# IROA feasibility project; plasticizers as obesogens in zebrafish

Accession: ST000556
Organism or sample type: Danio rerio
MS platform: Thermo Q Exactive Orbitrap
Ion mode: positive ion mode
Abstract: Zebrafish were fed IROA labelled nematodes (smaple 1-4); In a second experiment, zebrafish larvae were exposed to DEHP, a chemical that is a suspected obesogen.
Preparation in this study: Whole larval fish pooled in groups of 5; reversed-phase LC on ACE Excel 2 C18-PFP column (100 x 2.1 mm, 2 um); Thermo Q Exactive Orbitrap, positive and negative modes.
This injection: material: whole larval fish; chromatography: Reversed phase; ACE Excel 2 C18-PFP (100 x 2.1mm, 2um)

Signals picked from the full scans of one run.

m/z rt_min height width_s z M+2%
422.237 7.66 1.5e5 1 - -
235.106 7.66 1.2e5 2 - -
70.514 7.66 9.0e4 1 - -
469.206 7.66 8.4e4 2 - -
358.205 7.66 4.5e4 2 - -
163.095 7.66 2.5e5 2 - -
200.104 7.66 1.8e5 2 - -
211.117 7.66 1.4e5 1 - -
138.091 7.66 1.3e5 2 - -
79.520 7.66 1.2e5 3 - -
248.122 7.66 1.1e5 2 - -
420.223 7.66 8.9e4 2 - -
111.541 7.66 2.8e5 3 - -
108.536 7.66 2.4e5 3 - -
168.121 7.66 1.2e5 2 - -
268.127 7.66 9.3e4 1 - -
154.087 7.66 8.3e4 2 - -
152.098 7.66 8.0e4 2 - -
676.312 7.66 7.4e4 2 - -
140.107 7.66 7.1e4 2 - -
185.121 7.66 6.5e4 2 - -
113.036 7.67 1.0e5 2 - -
168.093 7.67 1.0e5 1 - -
144.048 7.67 1.0e5 2 - -
85.076 7.67 6.1e4 2 - -
227.129 7.67 1.5e5 2 - -
91.542 7.67 5.6e4 3 - -
89.507 7.67 2.1e5 5 - -
147.030 7.67 6.5e4 53 - -
88.525 7.67 6.2e4 2 - -
97.028 7.67 5.6e4 4 - -
183.140 7.67 4.8e4 2 - -
145.554 7.67 4.2e4 2 - -
244.129 7.68 9.0e4 2 - -
108.518 7.68 8.1e4 2 - -
100.529 7.68 7.0e4 2 - -
236.110 7.68 5.4e4 1 - -
141.071 7.68 5.3e4 23 - -
257.148 7.68 5.0e4 1 - -
299.146 7.68 4.7e4 1 - -
164.994 7.68 4.0e4 46 - -
172.102 7.69 3.9e4 3 - -
156.042 7.69 2.6e5 49 - -
120.024 7.69 4.1e4 17 - -
281.135 7.70 8.7e4 2 1 -
124.076 7.71 2.4e5 2 1 -
119.001 7.71 6.2e4 49 - -
388.252 7.71 2.8e5 2 1 -
272.159 7.71 1.1e5 2 - -
264.141 7.71 1.1e5 2 1 -
393.208 7.71 7.2e4 2 1 -
371.226 7.71 6.6e4 2 1 -
139.111 7.71 4.3e4 2 - -
215.124 7.72 1.0e5 3 - -
82.022 7.72 1.6e5 13 - -
329.157 7.73 8.3e4 5 1 -
83.517 7.73 6.1e4 3 - -
83.037 7.74 7.1e4 6 - -
281.135 7.75 8.1e4 2 1 -
111.117 7.75 7.8e4 2 - -
239.088 7.75 4.6e4 2 - -
89.507 7.76 1.9e5 6 - -
157.086 7.76 4.7e4 4 - -
83.536 7.76 9.7e4 3 - -
102.060 7.76 5.5e4 10 - -
223.093 7.76 5.0e4 5 - -
243.182 7.77 1.5e5 4 2 -
90.503 7.77 1.0e5 9 - -
195.968 7.77 4.4e4 27 - -
82.022 7.78 1.7e5 2 - -
83.517 7.79 6.9e4 20 - -
294.191 7.79 4.3e4 2 2 -
253.140 7.80 7.9e4 2 - -
83.037 7.81 6.9e4 2 - -
73.532 7.81 6.3e4 5 - -
102.006 7.81 5.3e4 9 - -
250.127 7.82 1.7e5 2 1 -
240.134 7.82 7.0e4 2 - -
204.138 7.82 4.4e4 3 - -
232.116 7.82 3.8e4 2 - -
224.127 7.82 3.8e4 4 - -
83.536 7.83 8.8e4 1 - -
402.232 7.83 4.9e4 2 - -
173.030 7.84 5.5e4 51 - -
89.507 7.85 1.9e5 3 - -
82.022 7.85 1.6e5 6 - -
127.075 7.85 9.7e4 3 - -
83.037 7.85 6.8e4 3 - -
91.524 7.85 1.2e5 30 - -
90.549 7.86 9.4e4 6 - -
143.070 7.86 9.2e4 3 - -
141.044 7.86 8.6e4 3 - -
125.059 7.86 8.1e4 12 - -
144.992 7.86 6.4e4 50 - -
129.536 7.86 5.6e4 2 - -
102.061 7.86 5.5e4 7 - -
432.280 7.86 1.8e5 2 1 -
437.236 7.86 4.5e4 2 - -
415.252 7.86 4.0e4 2 - -
267.120 7.87 2.6e5 2 1 -
227.128 7.87 1.2e5 2 1 -
297.129 7.87 9.1e4 3 - -
90.507 7.87 6.1e4 9 - -
283.093 7.87 4.1e4 2 - -
204.122 7.88 2.2e5 2 1 -
187.097 7.88 6.2e4 3 - -
225.052 7.88 5.1e4 2 - -
154.052 7.88 3.8e4 2 - -
155.154 7.88 1.3e5 5 1 -
232.154 7.88 7.3e4 3 - -
109.065 7.88 4.3e4 3 - -
98.014 7.89 1.0e5 141 - -
221.170 7.89 4.3e4 6 - -
83.536 7.90 9.8e4 8 - -
341.157 7.90 8.9e4 2 1 -
201.124 7.90 5.4e4 2 - -
177.567 7.90 4.6e4 1 - -
157.054 7.90 4.5e4 2 - -
138.066 7.90 4.1e4 2 - -
159.557 7.90 1.7e5 2 2 -
197.100 7.90 1.3e5 2 - -
281.136 7.90 1.0e5 2 1 -
183.101 7.90 7.9e4 7 1 -
171.064 7.90 6.2e4 2 - -
323.085 7.90 6.0e4 1 - -
208.133 7.90 5.5e4 2 - -
114.073 7.90 2.0e5 75 - -
111.541 7.90 1.6e5 3 - -
309.130 7.90 7.0e4 2 - -
108.518 7.90 4.4e4 2 - -
99.557 7.90 4.0e4 2 - -
108.536 7.91 6.6e4 2 - -
223.093 7.91 6.5e4 5 - -
239.125 7.91 6.9e4 2 - -
177.957 7.91 4.5e4 49 - -
73.532 7.92 5.7e4 3 - -
89.507 7.94 1.9e5 4 - -
220.116 7.94 1.2e5 2 1 -
228.133 7.94 2.5e5 2 - -
173.080 7.94 8.4e4 2 - -
73.532 7.94 5.3e4 1 - -
82.022 7.96 1.7e5 5 - -
90.503 7.96 9.5e4 11 - -
127.075 7.96 7.7e4 5 - -
225.109 7.96 6.2e4 2 - -
90.550 7.97 7.9e4 4 - -
102.061 7.97 6.7e4 8 - -
267.120 7.98 2.7e5 2 1 -
218.984 7.98 5.5e4 50 - -
245.137 7.98 4.8e4 2 - -
283.094 7.98 4.6e4 2 - -
309.130 7.98 6.4e4 2 - -
337.088 7.98 7.0e4 3 1 -
211.094 7.99 7.8e4 2 - -
96.526 7.99 4.9e4 13 - -
476.304 8.00 1.1e5 2 1 -
251.088 8.01 4.8e4 2 - -
297.130 8.01 4.1e4 2 - -
225.072 8.02 4.8e4 4 - -
267.120 8.03 2.5e5 2 1 -
227.127 8.03 1.5e5 2 1 -
271.115 8.03 1.1e5 2 - -
262.165 8.03 5.4e4 2 - -
283.093 8.03 4.3e4 2 - -
177.100 8.03 2.6e5 2 1 -
167.033 8.03 1.2e5 4 1 -
115.075 8.03 1.2e5 3 - -
128.107 8.03 1.0e5 2 - -
200.175 8.03 9.0e4 2 - -
86.060 8.03 5.4e4 3 - -
197.078 8.04 3.1e5 2 1 -
144.020 8.04 1.1e5 5 - -
99.044 8.04 8.2e4 3 - -
83.037 8.04 7.3e4 8 - -
212.119 8.04 4.5e4 2 - -
229.146 8.05 1.6e5 2 1 -
99.014 8.05 1.1e5 27 - -
157.086 8.05 7.7e4 3 - -
182.107 8.05 7.5e4 4 2 -
234.133 8.05 4.0e4 3 - -
239.088 8.05 1.2e5 2 1 -
83.536 8.06 1.0e5 7 - -
185.080 8.07 6.6e4 3 - -
73.532 8.08 6.4e4 10 - -
253.140 8.09 9.1e4 2 1 -
309.131 8.09 8.3e4 4 1 -
90.506 8.09 7.7e4 4 - -
166.116 8.09 7.3e4 2 - -
102.062 8.09 5.6e4 3 - -
143.562 8.09 4.1e4 2 - -
269.135 8.10 1.3e5 3 1 -
90.548 8.10 1.0e5 12 - -
109.101 8.10 6.7e4 6 - -
271.115 8.10 1.8e5 2 1 -
287.088 8.10 4.9e4 2 - -
520.332 8.11 8.8e4 2 1 -
127.111 8.11 8.0e4 6 - -
253.104 8.11 6.6e4 2 - -
283.116 8.11 6.5e4 2 - -
83.517 8.11 4.8e4 1 - -
155.070 8.11 4.3e4 3 - -
173.080 8.12 8.3e4 2 - -
345.131 8.12 5.8e4 3 - -
147.100 8.12 6.7e4 2 - -
285.131 8.12 3.9e4 2 - -
101.527 8.12 2.2e5 4 - -
100.029 8.12 1.8e5 254 - -
198.710 8.12 1.6e5 76 - -
108.536 8.12 1.0e5 2 - -
75.030 8.12 8.3e4 2 - -
100.529 8.12 6.8e4 3 - -
113.036 8.12 6.5e4 3 - -
145.085 8.12 5.3e4 2 - -
341.157 8.12 4.9e4 6 - -
329.157 8.13 3.0e5 3 1 -
174.110 8.13 2.3e5 2 1 -
152.107 8.13 2.0e5 2 - -
171.089 8.13 1.7e5 2 - -
76.030 8.13 1.6e5 2 - -
226.127 8.13 1.3e5 2 - -
174.570 8.13 1.0e5 3 - -
111.537 8.13 8.7e4 225 - -
77.999 8.13 7.2e4 22 - -
170.561 8.13 4.9e4 2 - -
81.014 8.13 4.9e4 4 - -
99.557 8.13 4.1e4 4 - -
97.028 8.13 4.0e4 3 - -
180.122 8.13 3.9e4 2 - -
183.141 8.13 2.9e5 2 - -
230.138 8.13 1.6e5 2 - -
176.126 8.13 1.5e5 2 1 -
281.136 8.13 1.2e5 2 1 -
182.108 8.13 8.2e4 2 - -
183.575 8.13 7.5e4 1 - -
163.062 8.13 6.9e4 2 - -
312.085 8.13 6.6e4 2 - -
144.081 8.13 6.4e4 2 - -
108.518 8.13 4.9e4 3 - -
152.103 8.13 4.9e4 2 - -
111.541 8.13 2.2e5 3 - -
132.809 8.13 1.7e5 78 - -
297.129 8.13 1.1e5 4 1 -
99.504 8.13 4.3e4 4 - -
178.105 8.13 4.0e4 2 - -
89.507 8.14 2.1e5 16 - -
199.987 8.14 2.5e5 216 - -
395.410 8.14 7.8e4 49 - -
269.171 8.14 4.1e4 3 - -
234.133 8.15 5.0e4 2 - -
73.532 8.15 6.1e4 2 - -
199.095 8.15 4.0e4 5 - -
83.517 8.15 5.5e4 3 - -
330.203 8.16 8.8e4 2 1 -
283.115 8.17 1.9e5 2 1 -
83.517 8.17 8.1e4 4 - -
191.068 8.17 4.9e4 3 - -
91.524 8.18 1.2e5 8 - -
82.022 8.18 1.7e5 7 - -
279.156 8.18 3.8e4 5 - -
256.129 8.19 2.4e5 2 - -
248.111 8.19 1.2e5 2 1 -
309.130 8.19 8.1e4 3 1 -
274.140 8.19 7.1e4 2 - -
96.526 8.19 5.3e4 22 - -
166.086 8.19 5.2e4 2 - -
83.536 8.20 8.7e4 3 - -
245.137 8.20 5.4e4 2 - -
267.120 8.21 2.8e5 2 1 -
169.086 8.21 2.0e5 5 1 -
262.165 8.21 5.5e4 2 - -
234.133 8.21 5.2e4 2 - -
283.093 8.21 3.9e4 2 - -
564.360 8.21 5.5e4 2 1 -
70.514 8.21 5.4e4 10 - -
201.112 8.22 5.3e4 2 - -
223.093 8.22 5.0e4 2 - -
278.159 8.22 4.6e4 3 - -
211.094 8.23 2.9e5 2 1 -
73.532 8.23 6.5e4 8 - -
329.156 8.23 1.2e5 2 1 -
83.037 8.23 6.7e4 3 - -
341.157 8.23 4.6e4 3 - -
182.160 8.23 5.2e4 2 - -
269.135 8.24 1.9e5 2 1 -
170.118 8.24 1.9e5 2 1 -
188.128 8.25 1.6e5 2 1 -
90.550 8.25 7.1e4 2 - -
210.110 8.25 6.7e4 2 - -
129.091 8.25 5.1e4 7 - -
253.104 8.25 4.5e4 6 - -
90.503 8.26 9.9e4 23 - -
178.117 8.26 1.2e5 2 - -
172.096 8.26 5.7e4 2 - -
234.132 8.26 5.6e4 2 1 -
242.149 8.27 1.3e5 2 - -
313.162 8.27 1.1e5 2 1 -
299.089 8.27 7.9e4 2 1 -
168.065 8.28 1.3e5 3 1 -
295.114 8.28 1.2e5 2 1 -
83.517 8.28 7.1e4 5 - -
265.104 8.28 1.4e5 2 1 -
102.063 8.28 5.7e4 4 - -
227.128 8.29 4.7e4 3 - -
297.130 8.30 5.0e4 2 - -
202.144 8.30 1.2e5 2 - -
77.998 8.30 5.9e4 16 - -
271.151 8.30 3.8e4 2 - -
82.022 8.31 1.9e5 8 - -
70.514 8.31 5.4e4 8 - -
281.100 8.31 5.3e4 2 - -
89.507 8.33 2.1e5 10 - -
231.153 8.33 9.5e4 2 - -
73.532 8.33 7.1e4 4 - -
230.150 8.33 6.8e4 2 - -
91.524 8.34 1.3e5 3 - -
231.122 8.34 4.9e4 2 - -
287.088 8.35 9.3e4 2 1 -
255.943 8.35 4.1e4 22 - -
192.102 8.35 1.4e5 2 1 -
236.110 8.35 6.3e4 2 - -
244.129 8.36 1.2e5 2 - -
313.162 8.36 1.1e5 2 1 -
99.014 8.36 9.6e4 14 - -
283.151 8.36 8.5e4 2 1 -
213.111 8.36 5.0e4 8 - -
137.132 8.36 1.5e5 4 1 -
309.131 8.37 1.1e5 2 1 -
269.135 8.37 1.0e5 4 1 -
83.037 8.37 6.7e4 1 - -
113.017 8.37 5.1e4 218 - -
94.521 8.38 5.0e4 24 - -
99.014 8.38 8.9e4 37 - -
169.122 8.38 6.6e4 6 - -
111.522 8.38 5.8e4 49 - -
151.112 8.39 6.9e4 4 - -
209.115 8.39 1.4e5 4 1 -
283.115 8.39 1.2e5 2 1 -
235.093 8.39 1.1e5 7 1 -
265.104 8.39 1.0e5 5 1 -
83.536 8.39 9.1e4 22 - -
311.146 8.39 5.1e4 3 - -
299.089 8.39 4.8e4 2 - -
335.222 8.39 3.9e4 2 - -
82.022 8.40 2.0e5 9 - -
83.517 8.40 7.7e4 8 - -
73.532 8.40 7.5e4 12 - -
102.062 8.40 7.4e4 4 - -
273.133 8.40 7.0e4 3 - -
278.159 8.40 6.6e4 2 - -
83.037 8.40 6.5e4 2 - -
197.070 8.40 4.9e4 3 2 -
290.159 8.40 1.4e5 3 1 -
311.088 8.41 1.2e5 3 1 8
97.534 8.41 5.3e4 22 - -
283.151 8.41 6.1e4 2 - -
172.133 8.41 6.1e4 12 - -
90.550 8.42 9.1e4 1 - -
228.133 8.42 1.3e5 3 - -
216.133 8.42 7.8e4 2 - -
220.116 8.42 7.3e4 2 - -
187.097 8.42 6.0e4 3 - -
180.080 8.42 4.3e4 3 - -
273.167 8.43 1.7e5 5 - -
199.095 8.43 3.9e4 4 - -
251.185 8.43 1.4e5 5 1 -
168.109 8.43 1.3e5 2 2 -
91.524 8.43 1.1e5 3 - -
102.006 8.43 7.7e4 18 - -
287.088 8.44 1.2e5 3 1 -
232.122 8.44 6.6e4 3 2 -
181.122 8.44 4.8e4 3 - -
99.044 8.44 4.2e4 3 - -
236.110 8.44 7.3e4 2 - -
244.129 8.45 1.5e5 2 - -
297.130 8.45 4.8e4 3 - -
150.127 8.45 4.6e4 5 - -
199.107 8.45 4.0e4 3 - -
236.130 8.45 8.6e4 2 - -
90.548 8.45 1.1e5 20 - -
102.060 8.45 7.7e4 28 - -
83.517 8.45 6.9e4 2 - -
353.156 8.45 6.4e4 3 1 -
207.158 8.46 8.4e4 9 1 -
152.947 8.46 5.8e4 49 - -
171.088 8.46 4.9e4 2 - -
341.156 8.46 4.5e4 2 - -
179.109 8.46 2.9e5 2 1 -
109.101 8.46 9.6e4 2 1 -
169.075 8.46 3.8e4 2 - -
106.029 8.47 4.4e4 23 - -
81.014 8.47 3.8e4 15 - -
169.086 8.48 1.9e5 9 - -
83.037 8.48 7.4e4 6 - -
128.107 8.49 5.0e4 11 - -
387.198 8.49 4.1e4 2 - -
121.019 8.50 6.2e4 2 - -
104.523 8.50 3.8e4 3 - -
459.255 8.50 1.3e5 2 1 -
229.141 8.50 7.7e4 8 - -
111.522 8.50 5.8e4 2 - -
